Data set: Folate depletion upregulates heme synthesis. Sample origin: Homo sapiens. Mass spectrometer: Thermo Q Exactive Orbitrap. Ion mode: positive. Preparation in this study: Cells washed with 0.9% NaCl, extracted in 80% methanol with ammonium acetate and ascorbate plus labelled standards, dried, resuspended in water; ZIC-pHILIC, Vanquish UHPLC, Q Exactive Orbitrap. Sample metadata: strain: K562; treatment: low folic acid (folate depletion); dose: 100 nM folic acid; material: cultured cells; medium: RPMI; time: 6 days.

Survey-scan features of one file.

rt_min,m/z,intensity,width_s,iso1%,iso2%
7.26,160.035,4.7e5,11,-,-
7.26,75.076,4.4e5,17,-,-
7.26,786.165,4.2e5,13,33,-
7.26,215.103,3.9e5,17,-,-
7.26,177.128,3.3e5,314,-,-
7.26,177.025,3.0e5,13,-,-
7.26,366.096,2.6e5,13,-,-
7.26,239.064,2.5e5,13,-,-
7.26,257.148,2.2e5,17,-,-
7.26,99.019,2.2e5,11,-,-
7.26,154.027,2.1e5,9,-,-
7.26,778.516,1.5e5,9,-,-
7.26,187.127,1.5e5,78,-,-
7.26,344.109,1.3e5,11,-,-
7.30,116.104,9.2e5,13,-,-
7.30,138.053,7.3e5,11,-,-
7.30,250.051,3.8e5,24,-,-
7.30,231.134,3.6e5,13,-,-
7.30,180.066,2.9e5,13,-,-
7.30,384.144,1.9e5,9,-,-
7.30,170.056,1.7e5,13,-,-
7.30,446.134,1.3e5,13,-,-
7.30,157.097,1.1e5,9,-,-
7.34,152.048,9.6e5,266,-,-
7.34,95.024,8.5e5,11,-,-
7.34,116.076,8.3e5,17,-,-
7.34,129.139,4.6e5,39,-,-
7.34,116.078,4.2e5,17,-,-
7.34,170.097,3.9e5,406,-,-
7.34,116.085,3.7e5,9,-,-
7.34,285.048,2.9e5,11,-,-
7.34,158.154,2.2e5,206,-,-
7.34,365.083,1.8e5,15,-,-
7.34,167.104,1.5e5,11,-,-
7.34,136.062,1.1e5,15,-,-
7.37,134.081,1.2e6,15,-,-
7.37,327.159,2.9e5,22,-,-
7.37,113.071,2.8e5,11,-,-
7.37,158.093,2.3e5,17,-,-
7.37,344.061,1.6e5,26,-,-
7.37,255.061,1.2e5,17,-,-
7.37,215.139,1.0e5,9,-,-
7.41,150.998,4.5e5,17,-,-
7.41,169.061,4.0e5,17,-,-
7.41,354.202,2.3e5,26,-,-
7.41,119.086,1.5e5,65,-,-
7.41,179.107,1.4e5,87,-,-
7.41,409.270,1.4e5,19,-,-
7.41,242.150,1.3e5,19,-,-
7.41,420.319,1.3e5,28,-,-
7.41,201.051,1.2e5,9,-,-
7.41,248.090,9.8e4,11,-,-
7.41,135.102,9.8e4,9,-,-
7.45,203.067,4.7e5,17,-,-
7.45,232.082,4.1e5,19,-,-
7.45,235.039,3.8e5,13,-,-
7.45,214.035,2.4e5,15,-,-
7.45,211.072,2.0e5,19,-,-
7.45,314.051,1.7e5,13,-,-
7.45,342.103,1.4e5,22,-,-
7.45,224.055,1.3e5,63,-,-
7.45,171.138,1.2e5,35,-,-
7.45,202.083,1.1e5,15,-,-
7.45,203.184,1.0e5,11,-,-
7.45,536.166,9.9e4,59,-,-
7.45,289.056,9.8e4,17,-,-
7.48,308.091,1.0e6,13,11,-
7.48,402.144,5.4e5,13,19,27
7.48,334.077,5.2e5,19,-,-
7.48,331.077,3.1e5,15,-,-
7.48,121.065,2.8e5,17,-,-
7.48,142.096,2.7e5,13,-,-
7.48,263.124,2.7e5,17,-,-
7.48,294.082,2.7e5,17,-,-
7.48,254.033,2.2e5,6,-,-
7.48,182.090,2.0e5,11,-,-
7.48,182.073,2.0e5,9,-,-
7.48,137.060,1.8e5,13,-,-
7.48,124.025,1.7e5,17,-,-
7.48,233.077,1.7e5,15,-,-
7.48,292.034,1.5e5,9,-,-
7.48,186.008,1.4e5,15,-,-
7.48,209.056,1.3e5,15,-,-
7.48,188.092,1.3e5,15,-,-
7.48,297.108,1.3e5,15,-,-
7.48,306.082,1.3e5,19,-,-
7.48,392.119,1.2e5,17,-,-
7.48,139.123,1.1e5,13,-,-
7.48,255.017,1.1e5,9,-,-
7.48,343.077,9.8e4,15,-,-
7.52,273.108,1.2e6,15,13,-
7.52,174.085,1.1e6,15,-,-
7.52,145.100,1.1e6,15,-,-
7.52,188.102,8.2e5,13,-,-
7.52,330.073,7.0e5,17,-,-
7.52,243.098,6.4e5,22,11,-
7.52,312.083,4.2e5,13,-,-
7.52,316.066,4.0e5,17,-,-
7.52,130.068,3.7e5,13,-,-
7.52,424.139,2.9e5,13,-,-
7.52,251.008,2.5e5,13,-,-
7.52,127.076,2.4e5,13,-,-
7.52,191.105,2.2e5,13,-,-
7.52,243.028,2.2e5,15,-,-
7.52,250.164,2.0e5,15,-,-
7.52,272.088,1.9e5,19,-,-
7.52,118.065,1.8e5,13,-,-
7.52,328.124,1.7e5,15,-,-
7.52,91.054,1.5e5,19,-,-
7.52,220.101,1.3e5,17,-,-
7.52,235.030,1.3e5,13,-,-
7.52,199.083,1.1e5,9,-,-
7.55,229.155,1.4e6,13,11,-
7.55,369.114,5.7e5,15,-,-
7.55,238.073,3.6e5,15,-,-
7.55,364.117,2.6e5,11,-,-
7.55,305.051,1.6e5,15,-,-
7.55,290.135,1.4e5,15,-,-
7.55,265.010,1.4e5,15,-,-
7.55,878.486,1.4e5,17,-,-
7.55,533.162,1.2e5,11,-,-
7.55,322.077,1.2e5,26,-,-
7.55,732.554,1.2e5,39,-,-
7.59,354.103,1.1e6,28,13,-
7.59,374.070,6.5e5,17,17,-
7.59,343.234,4.9e5,17,-,-
7.59,190.071,4.5e5,15,-,-
7.59,139.050,3.8e5,15,-,-
7.59,296.098,2.8e5,17,-,-
7.59,245.113,2.4e5,19,-,-
7.59,301.053,2.2e5,15,-,-
7.59,394.098,2.1e5,19,-,-
7.59,246.061,1.8e5,22,-,-
7.59,330.093,1.8e5,22,-,-
7.59,264.012,1.8e5,13,-,-
7.59,291.119,1.6e5,30,-,-
7.59,315.119,1.4e5,17,-,-
7.59,393.094,1.4e5,20,-,-
7.59,197.053,1.4e5,13,-,-
7.59,301.103,1.3e5,22,-,-
7.59,350.109,1.2e5,20,-,-
7.59,350.073,1.1e5,15,-,-
7.59,360.093,1.1e5,19,-,-
7.59,384.093,1.1e5,17,-,-
7.59,270.061,1.0e5,19,-,-
7.59,169.134,1.0e5,45,-,-
7.63,271.045,7.4e5,13,11,-
7.63,257.077,5.6e5,17,-,-
7.63,153.066,3.4e5,17,-,-
7.63,213.040,3.2e5,15,-,-
7.63,209.045,3.2e5,19,-,-
7.63,317.098,2.8e5,20,-,-
7.63,231.050,2.5e5,17,-,-
7.63,109.101,1.2e5,50,-,-
7.63,397.146,1.1e5,15,-,-
7.63,293.027,1.0e5,9,-,-
7.66,260.076,4.8e5,52,-,-
7.66,200.056,4.3e5,30,-,-
7.66,143.082,2.8e5,28,-,-
7.66,235.129,2.7e5,15,-,-
7.66,349.070,2.7e5,17,-,-
7.66,236.077,2.2e5,15,-,-
7.66,243.061,2.2e5,15,-,-
7.66,329.098,1.9e5,17,-,-
7.66,174.040,1.6e5,33,-,-
7.66,222.038,1.5e5,13,-,-
7.66,316.103,1.5e5,15,-,-
7.66,217.035,1.4e5,13,-,-
7.66,199.035,1.3e5,17,-,-
7.66,285.072,1.3e5,20,-,-
7.66,333.169,1.3e5,9,-,-
7.66,155.034,1.2e5,13,-,-
7.66,279.159,1.0e5,35,-,-
7.70,252.072,8.1e5,13,-,-
7.70,273.001,3.6e5,13,-,-
7.70,235.045,3.2e5,13,-,-
7.70,280.103,2.8e5,15,-,-
7.70,284.197,2.1e5,48,-,-
7.70,266.087,1.6e5,17,-,-
7.70,239.078,1.5e5,15,-,-
7.70,323.051,1.1e5,15,-,-
7.73,202.071,1.3e6,15,8,-
7.73,274.104,5.6e5,17,-,-
7.73,148.061,3.5e5,22,-,-
7.73,177.087,2.9e5,17,-,-
7.73,144.029,2.3e5,24,-,-
7.73,250.051,2.2e5,20,-,-
7.73,230.114,1.4e5,33,-,-
7.73,146.081,1.2e5,26,-,-
7.73,281.063,1.1e5,26,-,-
7.73,233.063,9.8e4,9,-,-
7.77,366.133,7.2e5,13,16,-
7.77,113.071,4.6e5,9,-,-
7.77,132.102,2.7e5,9,-,-
7.77,339.264,2.4e5,48,-,-
7.77,302.136,2.1e5,15,-,-
7.77,188.056,2.0e5,15,-,-
7.77,449.040,1.5e5,22,-,-
7.77,111.055,1.5e5,41,-,-
7.77,193.082,1.2e5,17,-,-
